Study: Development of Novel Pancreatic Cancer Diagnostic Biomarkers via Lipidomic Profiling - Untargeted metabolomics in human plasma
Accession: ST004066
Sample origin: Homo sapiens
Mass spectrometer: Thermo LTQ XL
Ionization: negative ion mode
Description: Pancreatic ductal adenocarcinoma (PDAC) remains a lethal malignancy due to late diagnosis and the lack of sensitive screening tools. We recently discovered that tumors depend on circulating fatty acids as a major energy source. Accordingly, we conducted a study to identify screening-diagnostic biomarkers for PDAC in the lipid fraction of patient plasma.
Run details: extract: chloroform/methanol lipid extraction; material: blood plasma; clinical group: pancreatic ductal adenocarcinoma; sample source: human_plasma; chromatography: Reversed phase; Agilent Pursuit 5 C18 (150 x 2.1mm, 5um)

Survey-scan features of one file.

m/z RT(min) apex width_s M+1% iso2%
383.4 5.38 2.1e5 10 - -
397.4 5.38 1.9e5 6 - -
411.4 5.38 1.4e5 10 - -
341.3 5.38 1.0e5 13 - -
299.3 5.38 8.8e4 15 - -
313.3 5.38 8.8e4 15 - -
381.3 5.38 7.7e4 8 - -
425.4 5.38 7.2e4 7 - -
353.3 5.39 2.7e5 5 - -
309.3 5.39 1.8e5 4 - -
271.2 5.39 8.3e4 8 - -
243.2 5.39 8.3e4 29 - -
285.2 5.39 8.2e4 26 - -
257.2 5.39 8.0e4 8 - -
187.1 5.41 9.5e4 11 - -
201.1 5.41 5.7e4 13 - -
229.2 5.42 7.4e4 6 - -
173.1 5.42 6.0e4 3 - -
215.1 5.42 5.2e4 44 - -
139.0 5.47 7.5e4 31 - -
391.3 5.49 6.5e4 8 - -
405.3 5.50 1.3e5 7 - -
433.3 5.50 9.4e4 9 - -
419.3 5.50 8.2e4 9 - -
447.4 5.50 7.6e4 9 - -
165.0 5.50 5.2e4 30 - -
344.0 5.50 4.8e4 25 - -
461.4 5.53 5.7e4 11 - -
291.1 5.53 5.0e4 16 - -
885.5 5.54 1.5e5 9 48 -
159.1 5.61 2.6e4 3 - -
271.2 5.78 3.7e4 7 - -
145.1 5.80 2.9e4 6 - -
355.3 5.82 4.6e4 11 - -
381.3 5.84 6.1e4 5 - -
271.2 5.89 5.8e4 15 - -
243.2 5.90 6.1e4 38 - -
117.0 5.90 4.2e4 23 - -
425.4 5.91 4.0e4 41 - -
257.2 5.95 6.1e4 37 - -
285.2 5.95 5.0e4 40 - -
313.3 5.95 4.1e4 62 - -
327.3 5.95 3.8e4 42 - -
159.1 5.95 3.3e4 15 - -
181.0 5.96 3.5e4 12 - -
201.1 6.04 6.1e4 31 - -
271.2 6.05 4.9e4 44 - -
719.5 6.07 1.2e5 6 45 -
229.2 6.07 7.1e4 44 - -
215.2 6.07 5.0e4 47 - -
643.6 6.12 5.2e4 5 - -
745.5 6.18 1.7e5 8 41 -
201.1 6.22 5.1e4 14 - -
173.1 6.28 1.1e5 38 - -
243.2 6.28 5.8e4 29 - -
187.1 6.29 7.5e4 61 - -
201.1 6.29 7.2e4 20 - -
355.3 6.29 2.7e4 8 - -
181.0 6.31 2.8e4 15 - -
257.2 6.32 5.7e4 24 - -
215.2 6.32 5.3e4 26 - -
213.0 6.38 2.9e4 7 - -
733.5 6.41 4.7e4 7 - -
173.1 6.47 1.1e5 12 - -
383.4 6.50 3.4e4 7 - -
169.0 6.53 2.0e4 55 - -
145.1 6.54 4.7e4 41 - -
159.1 6.54 4.3e4 43 - -
131.1 6.56 2.8e4 20 - -
824.5 6.61 5.1e4 8 52 -
201.1 6.65 4.6e4 7 - -
173.1 6.66 1.0e5 5 - -
138.0 6.66 3.1e4 34 - -
747.6 6.77 3.2e5 8 43 10
737.5 6.77 1.5e4 7 - -
395.4 6.77 1.2e4 6 - -
381.4 6.77 1.2e4 6 - -
353.3 6.79 1.0e4 5 - -
850.6 6.88 7.4e4 8 52 16
773.6 6.93 2.2e4 7 - -
776.5 6.95 2.1e4 6 - -
582.5 7.01 1.6e4 6 - -
826.6 7.02 1.1e5 9 48 14
852.6 7.11 1.2e4 7 - -
802.6 7.17 1.5e5 11 48 11
250.1 7.26 1.3e5 35 14 -
91.0 7.26 2.1e4 34 - -
229.2 7.31 3.5e4 13 - -
159.1 7.31 2.8e4 10 - -
285.2 7.31 2.2e4 11 - -
293.2 7.31 1.5e4 6 - -
187.1 7.32 4.1e4 10 - -
145.1 7.32 2.9e4 9 - -
138.0 7.32 2.4e4 8 - -
131.1 7.32 1.7e4 7 - -
215.2 7.34 2.7e4 9 - -
722.5 7.46 1.5e5 5 48 -
395.4 7.47 5.7e4 12 - -
423.4 7.47 5.3e4 10 - -
409.4 7.47 5.1e4 10 - -
